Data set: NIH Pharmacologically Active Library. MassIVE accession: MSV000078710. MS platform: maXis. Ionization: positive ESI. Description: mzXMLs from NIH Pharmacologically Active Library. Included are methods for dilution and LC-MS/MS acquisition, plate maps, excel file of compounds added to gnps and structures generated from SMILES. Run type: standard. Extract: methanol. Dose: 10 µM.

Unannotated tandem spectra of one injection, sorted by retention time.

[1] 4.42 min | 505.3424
94.9936 34
124.1162 30
127.0513 32
136.0545 30
136.0764 31
136.9158 32
163.0874 30
166.0626 100
181.0829 71
202.1029 29
273.1685 32
299.2003 33
317.1145 29
396.9319 31

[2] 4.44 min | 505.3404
95.0752 6
123.9611 6
136.0507 19
151.0360 5
153.0964 8
166.0635 79
167.0663 10
181.0863 49
237.0067 5
251.7810 5
258.1847 5
289.1545 5
431.9970 5
505.3346 100

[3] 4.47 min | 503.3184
107.0836 22
131.9088 21
136.0477 46
151.0769 21
166.0612 100
168.0709 24
181.0876 65
181.1285 28
182.0824 32
316.2750 21
358.2964 23
396.0006 28
414.8705 24
497.0109 26

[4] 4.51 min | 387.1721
201.0595 33
215.1013 36
216.0713 40
244.0574 62
245.0660 38
260.0657 87
284.0985 28
286.0467 100
286.1094 39
287.0408 34
302.1042 71
303.0712 85
304.0609 76
345.1153 85

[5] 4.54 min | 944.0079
129.9912 50
360.4206 76
380.9653 69
490.8891 100
498.4896 72
511.7430 69
618.7559 50
659.5882 80
719.6849 72
752.9996 50
774.7433 59
779.0148 76
782.1954 80
791.7372 63

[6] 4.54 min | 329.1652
120.0453 22
157.0369 12
173.0395 11
187.0491 16
202.0622 100
202.1171 13
216.1202 16
226.1013 15
228.0382 34
244.1044 26
245.0694 74
246.0527 30
287.1139 53
288.1228 12

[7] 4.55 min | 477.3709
95.0305 7
178.1091 7
197.0113 7
205.0961 7
222.1833 8
224.1218 7
245.1522 8
250.1788 100
250.9983 7
251.1240 7
251.1788 12
388.0643 7
392.7400 9
475.3276 8

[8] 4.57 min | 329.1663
120.0452 13
132.0470 9
148.0419 10
154.0756 9
172.0539 10
202.0619 100
214.0999 9
228.0390 21
244.1083 25
245.0661 49
245.9537 10
246.0565 14
282.2247 9
287.1123 41

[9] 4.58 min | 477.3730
93.0561 10
172.8678 13
184.8871 11
201.0771 10
244.0519 11
250.1783 100
251.1802 23
252.1253 15
253.1787 11
286.1132 11
317.9550 11
364.2051 11
364.9956 14
391.0812 11

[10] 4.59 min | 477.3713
120.0371 9
132.9876 8
167.0686 7
187.0622 8
220.0021 11
242.1386 8
250.1770 100
251.1819 30
269.0740 10
293.0252 7
295.0729 8
319.9453 10
348.1001 9
360.8474 7

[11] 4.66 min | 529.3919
124.0784 24
140.1454 100
170.1128 25
240.2006 23
250.1865 34
253.9455 24
284.1603 24
297.7009 24
341.3268 24
342.2639 33
359.2688 23
398.6981 23
482.3930 62
483.3954 28

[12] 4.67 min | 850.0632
234.9671 42
250.1664 33
273.0059 47
323.3647 46
452.8087 34
504.8728 40
521.7728 34
564.7482 52
577.1794 35
600.7538 34
682.3790 41
807.9776 100
809.4865 38
809.9849 37
